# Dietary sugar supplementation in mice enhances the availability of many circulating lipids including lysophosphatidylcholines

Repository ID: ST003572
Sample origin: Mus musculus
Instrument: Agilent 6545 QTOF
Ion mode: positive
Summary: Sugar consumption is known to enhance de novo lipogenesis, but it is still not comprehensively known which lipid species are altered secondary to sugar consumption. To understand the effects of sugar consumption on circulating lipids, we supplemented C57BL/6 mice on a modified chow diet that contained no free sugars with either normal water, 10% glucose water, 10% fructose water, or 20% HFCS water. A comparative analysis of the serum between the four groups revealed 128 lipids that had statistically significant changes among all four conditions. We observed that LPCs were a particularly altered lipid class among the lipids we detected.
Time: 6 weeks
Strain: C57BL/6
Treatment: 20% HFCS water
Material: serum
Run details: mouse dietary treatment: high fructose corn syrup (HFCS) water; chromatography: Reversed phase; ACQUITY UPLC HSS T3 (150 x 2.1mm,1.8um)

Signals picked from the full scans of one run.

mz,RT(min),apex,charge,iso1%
428.3,1.58,3.7e2,-,-
295.2,1.58,3.4e2,-,-
223.1,1.58,3.4e2,-,-
370.2,1.58,3.3e2,-,-
179.1,1.59,5.0e2,-,-
990.7,1.59,4.1e2,-,-
570.3,1.59,3.9e2,-,-
760.5,1.59,3.5e2,-,-
237.1,1.60,1.2e3,-,-
278.2,1.60,8.3e2,-,-
181.2,1.60,6.5e2,-,-
206.2,1.60,4.9e2,-,-
670.4,1.60,4.8e2,-,-
265.1,1.60,4.6e2,-,-
804.5,1.60,4.1e2,-,-
552.3,1.60,4.0e2,-,-
155.1,1.60,3.8e2,-,-
257.2,1.60,3.7e2,-,-
307.2,1.60,3.5e2,-,-
528.4,1.60,3.1e2,-,-
159.1,1.60,1.0e3,-,-
251.1,1.60,1.0e3,-,-
197.1,1.60,9.9e2,-,-
264.2,1.60,6.6e2,-,-
263.2,1.60,5.9e2,-,-
640.4,1.60,4.5e2,-,-
477.3,1.60,4.3e2,-,-
255.2,1.60,3.8e2,-,-
458.3,1.60,3.3e2,-,-
257.1,1.61,8.8e2,-,-
216.2,1.61,5.5e2,-,-
165.1,1.61,3.8e2,-,-
204.2,1.61,3.5e2,-,-
212.1,1.61,3.3e2,-,-
161.1,1.61,3.2e2,-,-
345.2,1.62,9.8e2,-,-
181.2,1.62,6.3e2,-,-
814.8,1.62,4.9e2,-,-
243.2,1.62,4.2e2,-,-
169.1,1.62,3.8e2,-,-
